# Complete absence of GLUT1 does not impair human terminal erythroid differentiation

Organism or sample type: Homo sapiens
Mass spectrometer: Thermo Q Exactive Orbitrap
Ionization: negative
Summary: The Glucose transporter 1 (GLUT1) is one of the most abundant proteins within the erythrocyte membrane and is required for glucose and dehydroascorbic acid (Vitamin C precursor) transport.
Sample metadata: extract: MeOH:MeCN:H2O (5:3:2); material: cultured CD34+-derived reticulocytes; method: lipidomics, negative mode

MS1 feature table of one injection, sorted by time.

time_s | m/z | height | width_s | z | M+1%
13 | 306.0764 | 2.8e7 | 3 | 1 | 10
13 | 426.0221 | 8.0e6 | 2 | - | -
13 | 328.0584 | 5.1e6 | 3 | - | -
13 | 346.0556 | 4.3e6 | 3 | - | -
13 | 195.0502 | 3.4e6 | 3 | - | -
13 | 259.0222 | 3.1e6 | 4 | - | -
13 | 527.9704 | 1.3e6 | 6 | - | -
14 | 215.0322 | 1.2e8 | 4 | 1 | 7
14 | 268.8009 | 3.2e7 | 4 | - | -
14 | 270.7980 | 2.1e7 | 4 | - | -
14 | 266.8038 | 1.9e7 | 4 | - | -
14 | 217.0477 | 1.4e7 | 4 | - | -
14 | 179.0552 | 7.6e6 | 6 | - | -
14 | 210.8418 | 7.5e6 | 4 | - | -
14 | 152.8825 | 5.2e6 | 4 | - | -
14 | 150.8855 | 5.2e6 | 4 | - | -
14 | 219.0449 | 4.6e6 | 4 | - | -
14 | 292.8276 | 2.4e6 | 4 | - | -
14 | 294.8244 | 2.4e6 | 4 | - | -
14 | 245.0431 | 2.4e6 | 4 | - | -
14 | 128.0340 | 1.4e6 | 4 | - | -
14 | 167.0201 | 1.3e6 | 4 | - | -
14 | 275.0540 | 8.1e5 | 4 | - | -
16 | 316.8898 | 7.3e6 | 4 | - | -
16 | 314.8930 | 7.2e6 | 4 | - | -
16 | 256.9341 | 4.5e6 | 5 | - | -
16 | 234.8864 | 3.8e6 | 4 | - | -
16 | 234.8685 | 3.3e6 | 5 | - | -
16 | 258.9312 | 2.8e6 | 5 | - | -
16 | 396.8959 | 2.8e6 | 4 | - | -
16 | 398.8928 | 2.7e6 | 4 | - | -
16 | 318.8868 | 2.3e6 | 4 | - | -
16 | 236.8656 | 2.0e6 | 5 | - | -
16 | 308.8195 | 1.9e6 | 4 | - | -
16 | 538.8545 | 1.6e6 | 4 | - | -
16 | 456.8515 | 1.5e6 | 5 | - | -
16 | 480.8959 | 1.5e6 | 4 | - | -
16 | 174.9301 | 1.5e6 | 4 | - | -
16 | 478.8988 | 1.5e6 | 4 | - | -
16 | 332.8640 | 1.4e6 | 4 | - | -
16 | 330.8669 | 1.4e6 | 4 | - | -
16 | 306.8224 | 1.4e6 | 4 | - | -
16 | 316.8720 | 1.3e6 | 5 | - | -
16 | 146.9819 | 1.2e6 | 4 | - | -
16 | 236.8835 | 1.2e6 | 4 | - | -
16 | 414.8669 | 1.1e6 | 4 | - | -
16 | 412.8700 | 1.1e6 | 4 | - | -
16 | 176.9272 | 1.0e6 | 4 | - | -
16 | 374.8307 | 8.6e5 | 4 | - | -
16 | 398.8750 | 8.5e5 | 5 | - | -
16 | 318.8689 | 7.9e5 | 4 | - | -
16 | 400.8897 | 7.9e5 | 4 | - | -
16 | 376.8277 | 7.6e5 | 4 | - | -
16 | 392.8020 | 4.4e5 | 5 | - | -
16 | 390.8047 | 4.0e5 | 5 | - | -
16 | 334.8432 | 2.4e5 | 9 | - | -
17 | 181.0709 | 1.0e7 | 5 | 1 | 7
17 | 338.9372 | 5.8e6 | 5 | - | -
17 | 340.9341 | 4.0e6 | 5 | - | -
17 | 420.9406 | 2.8e6 | 5 | - | -
17 | 198.9748 | 2.7e6 | 6 | - | -
17 | 258.9132 | 2.7e6 | 6 | - | -
17 | 502.9437 | 2.0e6 | 6 | - | -
17 | 340.9166 | 1.8e6 | 7 | - | -
17 | 422.9375 | 1.7e6 | 5 | - | -
17 | 584.9469 | 1.4e6 | 5 | - | -
17 | 354.9113 | 1.3e6 | 6 | - | -
17 | 436.9143 | 1.2e6 | 5 | - | -
17 | 504.9409 | 1.1e6 | 5 | - | -
17 | 438.9115 | 1.1e6 | 5 | - | -
17 | 520.9148 | 1.0e6 | 5 | - | -
17 | 576.8757 | 9.4e5 | 4 | - | -
17 | 171.0266 | 9.0e5 | 7 | - | -
17 | 562.8995 | 8.9e5 | 5 | - | -
17 | 260.9103 | 8.8e5 | 7 | - | -
17 | 359.1195 | 8.5e5 | 4 | - | -
17 | 586.9444 | 8.4e5 | 5 | - | -
17 | 274.8873 | 8.4e5 | 9 | - | -
17 | 200.9719 | 8.0e5 | 6 | - | -
17 | 658.8801 | 7.8e5 | 4 | - | -
17 | 356.8908 | 7.3e5 | 7 | - | -
17 | 660.8781 | 6.9e5 | 6 | - | -
17 | 718.8354 | 6.8e5 | 4 | - | -
17 | 342.9134 | 6.6e5 | 5 | - | -
17 | 642.9052 | 6.5e5 | 4 | - | -
17 | 480.8782 | 6.4e5 | 4 | - | -
17 | 239.0771 | 6.3e5 | 7 | - | -
17 | 644.9035 | 6.3e5 | 4 | - | -
17 | 272.9083 | 4.6e5 | 5 | - | -
17 | 143.0338 | 4.4e5 | 7 | - | -
17 | 274.9053 | 4.4e5 | 4 | - | -
17 | 332.8463 | 4.3e5 | 7 | - | -
17 | 276.8843 | 3.5e5 | 8 | - | -
17 | 482.8751 | 3.4e5 | 5 | - | -
18 | 305.0231 | 2.2e7 | 6 | 1 | 9
18 | 387.0262 | 2.1e7 | 6 | 1 | 11
18 | 223.0195 | 1.3e7 | 6 | 1 | 6
18 | 469.0292 | 1.0e7 | 5 | 1 | 14
18 | 362.9819 | 8.8e6 | 5 | 1 | 8
18 | 280.9786 | 6.7e6 | 6 | 1 | 7
